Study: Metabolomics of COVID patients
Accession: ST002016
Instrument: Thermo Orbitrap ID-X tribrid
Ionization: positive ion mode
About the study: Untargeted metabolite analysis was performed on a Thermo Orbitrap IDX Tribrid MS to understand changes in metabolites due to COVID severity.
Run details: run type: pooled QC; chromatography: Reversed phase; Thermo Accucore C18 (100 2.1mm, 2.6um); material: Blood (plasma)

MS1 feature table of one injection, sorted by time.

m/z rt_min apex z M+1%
372.0231 5.40 1.6e5 - -
254.0594 5.40 1.6e5 - -
160.0604 5.41 1.9e6 - -
335.1103 5.41 3.3e5 - -
342.2122 5.42 1.7e5 - -
360.2016 5.42 1.6e5 - -
335.1014 5.43 2.2e5 - -
212.0228 5.43 1.6e5 - -
293.0889 5.44 1.5e6 - -
237.0071 5.44 3.2e5 - -
293.0903 5.45 1.5e6 - -
258.0286 5.45 8.8e5 - -
70.0654 5.45 1.9e5 - -
197.1284 5.46 4.5e5 - -
228.1344 5.46 2.4e5 - -
84.0810 5.47 7.0e5 - -
244.0492 5.47 2.4e5 - -
230.0336 5.47 1.7e5 - -
197.0614 5.48 2.9e5 - -
236.0897 5.50 7.1e5 - -
115.0755 5.50 2.0e5 - -
238.5707 5.50 1.8e5 - -
265.1074 5.50 1.6e5 - -
84.0446 5.51 6.7e5 - -
217.0384 5.51 4.2e5 - -
338.2077 5.51 2.5e5 - -
161.0415 5.51 2.2e5 - -
266.1153 5.51 1.9e5 - -
102.0551 5.52 1.7e6 - -
248.0918 5.52 1.0e6 1 17
132.0656 5.52 9.1e5 - -
247.1078 5.52 8.0e5 1 12
129.0660 5.52 5.9e5 - -
119.0816 5.52 3.9e5 - -
91.0544 5.52 3.1e5 - -
147.0765 5.52 2.4e5 - -
152.0362 5.52 2.4e5 - -
349.0706 5.53 1.0e6 1 17
143.0815 5.53 7.4e5 - -
190.0903 5.53 6.3e5 - -
284.0919 5.53 6.1e5 2 30
303.0653 5.53 2.8e5 - -
244.1544 5.53 2.1e5 - -
294.0959 5.54 9.0e5 - -
324.1919 5.54 4.4e5 - -
310.1763 5.54 2.6e5 - -
293.1078 5.55 1.1e6 - -
131.0816 5.55 7.1e5 - -
298.0815 5.55 2.3e5 - -
263.0874 5.55 2.1e5 - -
136.0758 5.55 2.0e5 - -
329.1638 5.56 2.9e5 - -
268.1057 5.57 1.7e5 - -
228.1132 5.58 1.5e5 - -
238.1649 5.59 1.5e6 1 14
311.1338 5.59 7.0e5 - -
133.0860 5.59 5.2e5 - -
349.0894 5.59 3.0e5 - -
175.0439 5.59 2.1e5 - -
88.0218 5.59 1.7e5 - -
111.0555 5.59 1.6e5 - -
221.1384 5.60 1.7e6 1 10
233.1133 5.60 6.3e5 - -
305.0909 5.60 3.5e5 - -
306.1337 5.60 2.6e5 - -
275.1467 5.60 1.9e5 - -
266.1962 5.60 1.8e5 - -
349.0805 5.60 1.8e5 - -
253.1645 5.60 1.7e5 - -
89.0599 5.60 1.6e5 - -
356.1914 5.60 1.6e5 - -
259.0943 5.61 2.4e5 - -
102.0551 5.64 1.7e6 - -
313.0854 5.64 1.0e6 1 14
475.0139 5.64 9.7e5 - -
173.5361 5.64 1.6e5 - -
474.7632 5.64 1.3e6 2 44
293.1073 5.64 1.1e6 - -
123.0441 5.64 4.3e5 - -
316.1215 5.64 2.1e5 - -
475.5152 5.64 1.7e5 - -
237.0995 5.65 2.3e5 - -
269.0592 5.65 2.0e5 - -
175.5329 5.66 2.3e5 - -
120.0445 5.66 1.8e5 - -
409.2423 5.67 1.9e5 3 53
245.1860 5.69 4.5e5 - -
194.0788 5.70 8.0e5 - -
100.0759 5.70 7.8e5 - -
251.0485 5.70 3.8e5 - -
166.5277 5.70 2.5e5 - -
315.1342 5.70 2.2e5 - -
154.0862 5.70 1.8e5 - -
160.0604 5.71 1.7e6 - -
102.0551 5.71 1.5e6 - -
294.0959 5.72 8.3e5 - -
296.1055 5.72 3.2e5 - -
330.1913 5.73 8.0e5 1 19
379.7047 5.73 3.1e5 2 47
148.0393 5.75 1.7e5 - -
293.0888 5.76 1.3e6 - -
379.2031 5.76 8.1e5 1 18
235.0855 5.76 7.4e5 - -
170.1176 5.77 7.8e5 - -
201.0870 5.77 3.8e5 - -
312.1355 5.78 7.1e5 1 19
263.1390 5.78 8.6e5 1 18
294.0957 5.78 6.4e5 - -
169.0760 5.78 2.8e5 - -
311.1278 5.78 1.8e5 - -
84.9612 5.80 2.2e5 - -
160.0604 5.82 1.8e6 - -
235.1008 5.82 8.0e5 - -
366.2057 5.82 2.2e5 - -
102.0551 5.83 1.5e6 - -
293.1078 5.83 1.1e6 - -
152.0706 5.83 7.9e5 - -
275.1466 5.84 5.0e5 - -
253.1646 5.85 2.8e5 - -
127.0754 5.85 1.7e5 - -
232.0275 5.86 5.8e5 - -
293.1198 5.86 1.9e5 - -
219.1128 5.88 1.3e6 1 13
202.0863 5.88 8.6e5 1 17
235.0854 5.88 6.6e5 - -
101.0085 5.88 5.9e5 - -
153.1273 5.88 2.6e5 - -
289.1260 5.89 3.7e5 - -
185.1284 5.89 1.7e5 - -
160.0604 5.90 1.7e6 - -
430.0914 5.90 2.4e5 - -
224.0838 5.90 2.3e5 - -
294.0958 5.91 8.0e5 - -
114.1279 5.92 8.0e5 1 12
254.0594 5.92 1.9e5 - -
160.1332 5.93 1.0e6 - -
151.0212 5.93 3.1e5 - -
102.0551 5.93 1.5e6 - -
149.0233 5.94 7.1e5 - -
120.0557 5.94 3.1e5 - -
183.0777 5.95 9.0e5 2 14
413.1415 5.95 6.5e5 1 18
365.1570 5.96 5.2e5 1 17
173.5355 5.96 1.7e5 - -
166.0261 5.97 1.6e6 - -
238.0995 5.97 4.2e5 - -
372.2591 5.97 2.5e5 - -
240.0964 5.97 1.6e5 - -
160.0604 6.00 1.8e6 - -
100.0759 6.01 6.3e5 - -
386.2383 6.01 1.9e5 - -
341.1805 6.02 1.9e6 1 18
319.1653 6.02 5.9e5 1 20
379.1363 6.02 2.4e5 - -
190.0673 6.03 2.8e5 2 25
166.0260 6.04 1.7e6 - -
102.0551 6.04 1.6e6 - -
280.1625 6.04 1.8e5 - -
293.1080 6.05 1.0e6 - -
387.7289 6.06 1.7e5 - -
293.0894 6.07 1.1e6 - -
235.0854 6.07 7.6e5 - -
70.9807 6.07 3.9e5 - -
102.0551 6.08 1.6e6 - -
88.0395 6.08 3.1e5 - -
196.0846 6.08 2.1e5 - -
217.1071 6.09 1.7e5 - -
101.0085 6.10 7.0e5 - -
218.0854 6.10 1.8e5 - -
265.7052 6.10 1.6e5 - -
293.0903 6.11 8.6e5 1 6
286.1802 6.11 2.1e5 - -
250.1801 6.12 1.8e6 1 17
377.1090 6.12 1.6e6 1 16
294.0958 6.12 6.8e5 - -
338.1500 6.14 2.7e5 - -
312.0649 6.15 7.9e5 1 14
265.2036 6.15 3.1e5 - -
315.0677 6.15 1.6e5 - -
272.1856 6.16 1.7e5 - -
266.1652 6.17 5.2e5 1 19
215.1254 6.17 2.5e5 - -
263.1027 6.17 1.7e5 - -
355.1598 6.18 9.7e5 1 21
393.1067 6.18 2.0e5 - -
400.2175 6.18 1.9e5 - -
197.0569 6.19 3.2e5 2 33
393.1156 6.19 2.8e5 - -
262.1187 6.19 1.8e5 - -
217.0384 6.20 3.0e5 - -
293.1171 6.20 1.6e5 - -
293.1077 6.21 9.5e5 - -
235.0994 6.21 8.3e5 - -
447.9723 6.21 1.7e5 - -
160.0604 6.22 1.5e6 - -
100.0758 6.22 5.1e5 - -
293.0887 6.23 9.3e5 - -
235.0854 6.23 6.4e5 - -
246.1237 6.23 1.8e5 - -
102.0551 6.24 1.5e6 - -
569.2416 6.24 2.5e5 - -
475.0099 6.24 1.8e5 - -
100.0759 6.25 5.1e5 - -
334.1399 6.25 2.5e5 - -
475.2599 6.25 1.9e5 - -
146.0601 6.26 1.1e6 1 7
101.0085 6.27 7.0e5 - -
243.1341 6.27 1.9e5 - -
139.0754 6.27 1.6e5 - -
130.0863 6.28 7.0e5 - -
156.1019 6.28 4.5e5 - -
198.0737 6.28 2.5e5 - -
136.9542 6.28 2.5e5 - -
118.0864 6.30 4.6e5 - -
340.0312 6.30 1.7e5 - -
294.0958 6.31 6.1e5 - -
100.0759 6.31 5.8e5 - -
293.0810 6.32 1.8e5 - -
119.0856 6.33 3.6e5 - -
276.1265 6.33 2.8e5 - -
235.0853 6.34 7.1e5 - -
194.0812 6.35 3.2e5 - -
441.1821 6.35 1.7e5 - -
237.0967 6.37 1.2e6 - -
101.0085 6.37 6.3e5 - -
102.0551 6.38 1.5e6 - -
235.1037 6.38 2.0e5 - -
299.1172 6.40 1.9e5 - -
332.2069 6.41 2.4e5 - -
276.0414 6.42 1.5e6 1 10
264.1958 6.42 1.2e6 1 17
293.0888 6.42 8.3e5 - -
255.0565 6.42 6.4e5 - -
156.0112 6.42 4.4e5 - -
338.0119 6.42 3.1e5 - -
171.5251 6.42 2.7e5 - -
108.0445 6.42 1.9e5 - -
255.0593 6.43 3.5e5 - -
313.1328 6.44 2.8e5 - -
271.1290 6.45 2.1e5 - -
319.1728 6.45 1.9e5 - -
235.0995 6.45 8.3e5 - -
293.1078 6.45 8.1e5 - -
182.0811 6.46 1.6e5 - -
205.0908 6.47 9.5e5 2 18
351.0130 6.47 7.1e5 - -
101.0085 6.47 6.8e5 - -
149.0233 6.47 6.4e5 - -
153.0546 6.47 4.3e5 - -
235.0856 6.48 6.5e5 - -
409.1832 6.48 4.6e5 1 22
251.1026 6.48 2.3e5 - -
416.2853 6.48 2.0e5 - -
198.1277 6.50 7.3e5 - -
281.1134 6.50 2.1e5 - -
120.9793 6.50 1.7e5 - -
284.1857 6.52 5.1e5 1 14
212.0805 6.52 4.4e5 - -
333.1521 6.52 3.7e5 - -
328.1966 6.52 1.6e5 - -
293.0901 6.53 6.8e5 - -
444.2226 6.53 4.0e5 1 40
350.0209 6.53 2.2e5 - -
266.1023 6.53 1.9e5 - -
385.2067 6.54 1.2e6 1 20
293.0886 6.55 7.4e5 - -
423.1624 6.55 2.2e5 - -
276.1231 6.56 1.5e5 - -
70.9807 6.57 4.6e5 - -
372.0232 6.58 1.6e5 - -
279.1704 6.59 1.7e5 - -
173.0921 6.60 3.3e5 - -
73.2750 6.60 2.2e5 - -
242.1541 6.60 1.9e5 - -
102.0551 6.61 1.4e6 - -
119.0856 6.61 3.9e5 - -
101.0085 6.62 7.2e5 - -
245.1495 6.62 6.4e5 1 10
120.9793 6.62 1.7e5 - -
256.0151 6.62 1.3e6 1 11
100.0759 6.62 5.0e5 - -
272.1857 6.63 3.2e5 - -
302.1963 6.63 2.2e5 - -
348.0137 6.63 1.6e5 - -
235.0855 6.64 7.5e5 - -
231.0877 6.65 8.2e5 - -
415.2536 6.66 2.7e5 - -
120.9793 6.66 1.6e5 - -
530.7878 6.67 5.2e5 2 52
608.3123 6.67 3.0e5 - -
293.0885 6.68 7.9e5 - -
613.2675 6.68 3.4e5 1 35
477.1690 6.68 2.0e5 1 36
235.0856 6.70 5.8e5 - -
95.0857 6.70 2.7e5 - -
218.0424 6.70 2.5e5 - -
441.1819 6.70 1.7e5 - -
196.0604 6.71 1.5e6 1 11
121.0285 6.71 1.4e6 1 7
399.1860 6.71 6.3e5 1 21
241.1546 6.71 1.5e5 - -
280.0130 6.72 2.1e5 - -
256.1099 6.73 1.1e6 1 15
293.1074 6.73 6.9e5 - -
219.0701 6.73 3.3e5 - -
238.0994 6.74 4.6e5 - -
70.9807 6.74 4.4e5 - -
171.0665 6.74 3.1e5 - -
84.0446 6.74 2.9e5 - -
437.1418 6.74 2.0e5 - -
240.1495 6.75 1.7e5 - -
102.0551 6.76 1.5e6 - -
250.1801 6.76 3.7e5 1 19
549.7884 6.77 1.7e5 - -
120.9794 6.78 1.8e5 - -
349.0175 6.79 1.7e6 - -
102.9704 6.80 3.8e5 - -
211.1442 6.80 3.7e5 - -
262.1108 6.80 2.1e5 - -
369.0492 6.81 3.1e5 - -
307.0789 6.81 2.6e5 - -
101.0086 6.82 7.8e5 - -
275.2119 6.83 8.7e5 1 17
444.2227 6.83 2.1e5 - -
249.0758 6.84 2.6e5 - -
293.1078 6.86 7.2e5 - -
347.1238 6.86 2.2e5 - -
409.1162 6.87 1.8e5 - -
235.0854 6.90 7.9e5 - -
217.1072 6.90 1.9e5 - -
102.0551 6.91 1.4e6 - -
160.0605 6.91 1.1e6 - -
70.9807 6.91 5.4e5 - -
293.0890 6.92 6.7e5 - -
227.1040 6.92 6.6e5 2 20
131.0816 6.92 4.0e5 - -
317.0561 6.92 1.9e5 - -
415.2536 6.93 1.8e6 1 20
156.1383 6.94 3.2e5 - -
120.0809 6.94 1.9e5 - -
453.2095 6.94 1.7e5 - -
235.1056 6.96 1.6e5 - -
301.1369 6.97 3.1e5 1 21
120.9794 6.98 2.5e5 - -
241.0681 6.98 2.2e5 - -
159.0652 6.98 2.1e5 - -
102.0551 6.99 1.4e6 - -
446.2593 6.99 1.3e6 1 17
429.2328 6.99 6.9e5 1 23
441.1818 7.00 1.6e6 1 19
451.2147 7.00 1.5e6 1 21
293.1079 7.00 6.5e5 - -
302.0197 7.00 3.4e5 - -
70.9807 7.01 4.9e5 - -
234.0937 7.01 2.9e5 - -
203.0591 7.02 1.7e5 - -
215.0227 7.02 1.5e5 - -
211.1442 7.02 2.0e5 - -
377.1780 7.03 1.8e5 - -
303.0293 7.04 1.7e6 2 25
251.0227 7.04 2.3e5 - -
173.5355 7.04 2.1e5 - -
605.0510 7.05 3.8e5 1 30
304.0272 7.06 2.8e5 2 45
101.0085 7.07 1.0e6 - -
278.1422 7.07 2.1e5 - -
166.0261 7.09 1.2e6 2 12
235.0857 7.09 6.2e5 - -
294.0957 7.09 4.3e5 - -
102.0551 7.10 1.3e6 - -
100.0759 7.10 4.9e5 - -
116.9482 7.10 3.3e5 - -
199.0965 7.10 2.4e5 - -
128.1071 7.10 1.6e5 - -
221.0785 7.11 7.0e5 - -
178.0355 7.11 4.9e5 - -
163.0754 7.11 2.3e5 - -
151.0754 7.11 1.8e5 - -
170.1176 7.12 5.1e5 - -
283.0491 7.12 2.7e5 - -
120.9794 7.12 2.6e5 - -
125.0598 7.14 2.8e5 - -
370.0237 7.14 1.6e5 - -
293.0886 7.15 5.7e5 - -
313.1547 7.15 2.5e5 - -
217.0820 7.17 1.4e6 - -
465.1941 7.17 1.1e6 1 22
460.2388 7.18 7.0e5 1 30
344.2067 7.18 6.6e5 1 25
443.2122 7.18 2.9e5 - -
377.1455 7.18 1.7e5 - -
318.1813 7.19 1.8e5 - -
241.0832 7.20 1.9e5 - -
293.0888 7.21 4.9e5 - -
104.9483 7.21 3.0e5 - -
294.1602 7.23 9.8e5 1 16
167.0703 7.25 6.8e5 1 12
190.0499 7.26 4.6e5 - -
79.0214 7.26 3.7e5 - -
352.1655 7.26 2.9e5 1 19
